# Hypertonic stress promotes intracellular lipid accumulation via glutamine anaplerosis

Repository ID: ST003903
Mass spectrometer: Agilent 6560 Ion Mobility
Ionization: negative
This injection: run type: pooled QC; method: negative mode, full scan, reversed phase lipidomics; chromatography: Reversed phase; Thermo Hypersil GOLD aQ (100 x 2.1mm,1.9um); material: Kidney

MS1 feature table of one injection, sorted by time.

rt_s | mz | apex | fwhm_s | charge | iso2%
1181 | 441.0148 | 1.4e4 | 10 | - | -
1181 | 255.0032 | 1.2e4 | 7 | - | -
1181 | 1047.0658 | 1.0e4 | 393 | - | -
1181 | 265.0090 | 1.0e4 | 33 | - | -
1181 | 1073.0687 | 1.0e4 | 390 | - | -
1182 | 469.0206 | 1.7e4 | 444 | - | -
1182 | 551.0268 | 1.7e4 | 443 | - | -
1182 | 419.0145 | 1.6e4 | 239 | - | -
1182 | 475.0197 | 1.4e4 | 222 | - | -
1182 | 741.0419 | 1.3e4 | 450 | - | -
1182 | 1083.0718 | 9.6e3 | 386 | - | -
1182 | 238.9956 | 8.8e3 | 5 | - | -
1183 | 375.0061 | 1.5e4 | 446 | - | -
1183 | 823.0491 | 1.4e4 | 447 | - | -
1183 | 166.9941 | 8.0e3 | 14 | - | -
1184 | 242.9876 | 1.6e4 | 29 | - | -
1185 | 443.0166 | 1.4e4 | 352 | - | -
1185 | 251.0027 | 1.2e4 | 47 | - | -
1185 | 205.0064 | 8.8e3 | 20 | - | -
1185 | 1177.0785 | 8.6e3 | 285 | - | -
1186 | 1174.0373 | 2.6e4 | 10 | 1 | -
1186 | 859.0530 | 1.2e4 | 430 | - | -
1186 | 1029.0651 | 1.1e4 | 394 | - | -
1187 | 305.0063 | 1.4e4 | 32 | - | -
1187 | 292.9993 | 1.2e4 | 109 | - | -
1188 | 465.0184 | 1.8e4 | 445 | - | -
1188 | 206.9999 | 8.0e3 | 12 | - | -
1189 | 273.0094 | 1.3e4 | 38 | - | -
1190 | 233.0034 | 1.0e4 | 55 | - | -
1190 | 215.1284 | 8.3e3 | 9 | - | -
1191 | 325.0017 | 1.6e4 | 289 | - | -
1191 | 767.0468 | 1.3e4 | 451 | - | -
1191 | 257.1388 | 8.0e3 | 30 | - | -
1192 | 427.0157 | 1.4e4 | 176 | - | -
1192 | 409.0075 | 1.2e4 | 7 | - | -
1192 | 261.0001 | 1.1e4 | 42 | - | -
1192 | 214.9959 | 9.9e3 | 33 | - | -
1192 | 1432.0339 | 8.2e3 | 21 | - | -
1193 | 234.9992 | 9.2e3 | 48 | - | -
1194 | 254.9881 | 1.3e4 | 12 | - | -
1196 | 369.0034 | 1.9e4 | 50 | - | -
1196 | 393.0077 | 1.2e4 | 15 | - | -
1197 | 257.1752 | 8.6e3 | 15 | - | -
1197 | 190.9936 | 7.8e3 | 9 | - | -
1198 | 230.9966 | 1.1e4 | 7 | - | -
1199 | 242.9913 | 1.6e4 | 18 | - | -
1199 | 745.0417 | 1.4e4 | 67 | - | -
1199 | 271.0032 | 1.0e4 | 14 | - | -
1199 | 251.0096 | 1.0e4 | 17 | - | -
1200 | 377.0070 | 1.4e4 | 15 | - | -
1201 | 273.0151 | 1.4e4 | 9 | - | -
1203 | 666.5098 | 8.6e3 | 191 | - | -
1204 | 607.0326 | 1.4e4 | 448 | - | -
1204 | 315.0071 | 1.3e4 | 69 | - | -
1204 | 1039.0685 | 1.0e4 | 392 | - | -
1204 | 211.0000 | 9.0e3 | 181 | - | -
1205 | 263.0029 | 1.2e4 | 85 | - | -
1205 | 270.9980 | 1.1e4 | 14 | - | -
1205 | 987.0619 | 1.1e4 | 437 | - | -
1206 | 387.0149 | 1.8e4 | 270 | - | -
1206 | 289.0070 | 1.6e4 | 346 | - | -
1206 | 397.0131 | 1.4e4 | 24 | - | -
1206 | 809.0479 | 1.3e4 | 453 | - | -
1206 | 197.0020 | 7.9e3 | 18 | - | -
1207 | 301.0025 | 1.5e4 | 19 | - | -
1207 | 216.9916 | 1.1e4 | 203 | - | -
1207 | 311.0050 | 1.1e4 | 88 | - | -
1208 | 529.0252 | 1.7e4 | 447 | - | -
1208 | 244.9950 | 1.3e4 | 26 | - | -
1208 | 178.9944 | 7.9e3 | 9 | - | -
1209 | 509.0229 | 1.5e4 | 275 | - | -
1209 | 127.0398 | 8.8e3 | 34 | - | -
1211 | 363.0087 | 1.8e4 | 267 | - | -
1211 | 431.2281 | 8.2e3 | 45 | - | -
1212 | 218.9880 | 1.2e4 | 139 | - | -
1212 | 214.9948 | 1.0e4 | 13 | - | -
1212 | 215.1283 | 8.4e3 | 37 | - | -
1213 | 483.0188 | 1.7e4 | 227 | - | -
1213 | 357.1902 | 8.5e3 | 40 | - | -
1213 | 299.1497 | 7.8e3 | 14 | - | -
1214 | 285.0009 | 1.5e4 | 167 | - | -
1214 | 337.0275 | 1.2e4 | 17 | - | -
1214 | 230.9875 | 1.2e4 | 36 | - | -
1214 | 1183.0814 | 7.9e3 | 109 | - | -
1215 | 251.0017 | 1.1e4 | 26 | - | -
1215 | 313.2381 | 8.0e3 | 34 | - | -
1216 | 561.0283 | 1.6e4 | 446 | - | -
1217 | 242.9882 | 1.6e4 | 8 | - | -
1217 | 1205.0834 | 7.7e3 | 21 | - | -
1218 | 222.9990 | 1.0e4 | 161 | - | -
1219 | 369.0064 | 1.8e4 | 12 | - | -
1219 | 185.0816 | 1.0e4 | 212 | - | -
1220 | 359.0029 | 1.8e4 | 446 | - | -
1220 | 305.0069 | 1.3e4 | 16 | - | -
1220 | 260.9968 | 8.8e3 | 7 | - | -
1221 | 405.0150 | 2.1e4 | 442 | - | -
1221 | 304.9971 | 1.5e4 | 38 | - | -
1221 | 1031.0641 | 1.1e4 | 387 | - | -
1222 | 323.0101 | 2.2e4 | 441 | - | -
1222 | 242.9914 | 1.5e4 | 7 | - | -
1222 | 271.0041 | 1.0e4 | 22 | - | -
1222 | 1012.0597 | 8.4e3 | 61 | - | -
1223 | 244.9850 | 1.3e4 | 6 | - | -
1225 | 241.0071 | 1.8e4 | 70 | - | -
1225 | 335.0062 | 1.5e4 | 292 | - | -
1225 | 397.0134 | 1.5e4 | 148 | - | -
1225 | 254.9880 | 1.4e4 | 62 | - | -
1226 | 297.0012 | 1.3e4 | 35 | - | -
1226 | 915.0575 | 1.2e4 | 454 | - | -
1226 | 255.0052 | 1.2e4 | 17 | - | -
1227 | 477.0202 | 1.7e4 | 445 | - | -
1227 | 519.0236 | 1.6e4 | 445 | - | -
1227 | 387.2018 | 8.7e3 | 70 | - | -
1228 | 579.0285 | 1.7e4 | 449 | - | -
1228 | 267.0058 | 1.1e4 | 15 | - | -
1228 | 199.0008 | 8.6e3 | 31 | - | -
1229 | 263.0033 | 1.3e4 | 53 | - | -
1229 | 185.0277 | 1.1e4 | 275 | - | -
1229 | 243.0040 | 1.0e4 | 26 | - | -
1229 | 166.9940 | 8.7e3 | 33 | - | -
1230 | 601.0303 | 1.6e4 | 448 | - | -
1230 | 238.9946 | 8.0e3 | 15 | - | -
1231 | 421.1880 | 1.8e4 | 404 | - | -
1231 | 303.0040 | 1.4e4 | 56 | - | -
1232 | 1013.0651 | 1.2e4 | 433 | - | -
1232 | 369.0340 | 1.1e4 | 7 | - | -
1233 | 421.0133 | 1.6e4 | 446 | - | -
1233 | 1043.0666 | 1.0e4 | 400 | - | -
1233 | 317.1601 | 8.3e3 | 45 | - | -
1234 | 250.9945 | 1.2e4 | 11 | - | -
1234 | 212.9994 | 1.0e4 | 9 | - | -
1234 | 232.9851 | 9.3e3 | 16 | - | -
1235 | 244.9960 | 1.4e4 | 26 | - | -
1235 | 265.0089 | 9.8e3 | 100 | - | -
1235 | 1197.0809 | 7.8e3 | 35 | - | -
1236 | 583.0295 | 1.6e4 | 374 | - | -
1236 | 266.9991 | 1.1e4 | 9 | - | -
1236 | 635.0379 | 1.1e4 | 10 | - | -
1236 | 261.0005 | 1.0e4 | 23 | - | -
1237 | 407.0108 | 1.4e4 | 327 | - | -
1237 | 305.0203 | 1.3e4 | 38 | - | -
1238 | 459.0178 | 1.4e4 | 151 | - | -
1239 | 214.9953 | 9.2e3 | 57 | - | -
1239 | 1165.0778 | 8.0e3 | 215 | - | -
1239 | 173.0454 | 7.7e3 | 8 | - | -
1240 | 937.0594 | 1.2e4 | 443 | - | -
1240 | 369.0336 | 1.1e4 | 8 | - | -
1240 | 1027.0667 | 1.1e4 | 438 | - | -
1240 | 251.0015 | 1.1e4 | 10 | - | -
1241 | 455.0160 | 2.0e4 | 448 | - | -
1241 | 233.0037 | 9.9e3 | 140 | - | -
1242 | 343.0052 | 1.3e4 | 141 | - | -
1242 | 271.0175 | 8.9e3 | 7 | - | -
1242 | 170.9877 | 8.1e3 | 26 | - | -
1243 | 247.0002 | 1.5e4 | 446 | - | -
1244 | 218.9974 | 1.1e4 | 8 | - | -
1244 | 201.0002 | 7.8e3 | 10 | - | -
1245 | 457.0167 | 1.4e4 | 436 | - | -
1245 | 337.0275 | 1.3e4 | 22 | - | -
1245 | 231.0039 | 1.2e4 | 17 | - | -
1245 | 212.9972 | 1.2e4 | 83 | - | -
1245 | 266.9998 | 1.0e4 | 6 | - | -
1246 | 292.9983 | 1.1e4 | 63 | - | -
1246 | 238.9948 | 8.0e3 | 14 | - | -
1247 | 431.0140 | 1.5e4 | 194 | - | -
1248 | 341.0051 | 2.4e4 | 447 | - | -
1248 | 537.0225 | 1.6e4 | 187 | - | -
1248 | 337.0000 | 1.5e4 | 22 | - | -
1248 | 242.9889 | 1.5e4 | 26 | - | -
1248 | 329.0052 | 1.4e4 | 306 | - | -
1248 | 162.9827 | 1.2e4 | 296 | - | -
1248 | 260.9960 | 9.1e3 | 8 | - | -
1248 | 1181.0802 | 8.0e3 | 145 | - | -
1248 | 1173.0794 | 7.8e3 | 126 | - | -
1249 | 319.0028 | 2.1e4 | 445 | - | -
1249 | 389.0100 | 1.6e4 | 445 | - | -
1249 | 449.0167 | 1.5e4 | 188 | - | -
1250 | 283.0039 | 1.3e4 | 47 | - | -
1251 | 127.0400 | 8.6e3 | 40 | - | -
1252 | 245.0024 | 1.3e4 | 10 | - | -
1252 | 230.9879 | 1.1e4 | 17 | - | -
1252 | 271.0168 | 8.3e3 | 14 | - | -
1253 | 264.9912 | 1.4e4 | 100 | - | -
1253 | 267.0050 | 1.1e4 | 11 | - | -
1254 | 461.0189 | 1.4e4 | 227 | - | -
1254 | 349.0087 | 1.4e4 | 11 | - | -
1254 | 347.0101 | 1.2e4 | 10 | - | -
1254 | 262.9939 | 1.1e4 | 7 | - | -
1255 | 387.0154 | 1.6e4 | 143 | - | -
1255 | 994.9371 | 1.3e4 | 279 | - | -
1256 | 309.0003 | 2.3e4 | 439 | - | -
1256 | 369.0041 | 1.7e4 | 13 | - | -
1256 | 242.9910 | 1.5e4 | 17 | - | -
1256 | 263.0096 | 1.1e4 | 7 | - | -
1256 | 311.0017 | 1.0e4 | 5 | - | -
1256 | 199.0003 | 8.8e3 | 25 | - | -
1258 | 294.9966 | 1.1e4 | 9 | - | -
1258 | 255.0056 | 1.1e4 | 8 | - | -
1258 | 295.0169 | 8.9e3 | 8 | - | -
1259 | 251.0023 | 1.1e4 | 21 | - | -
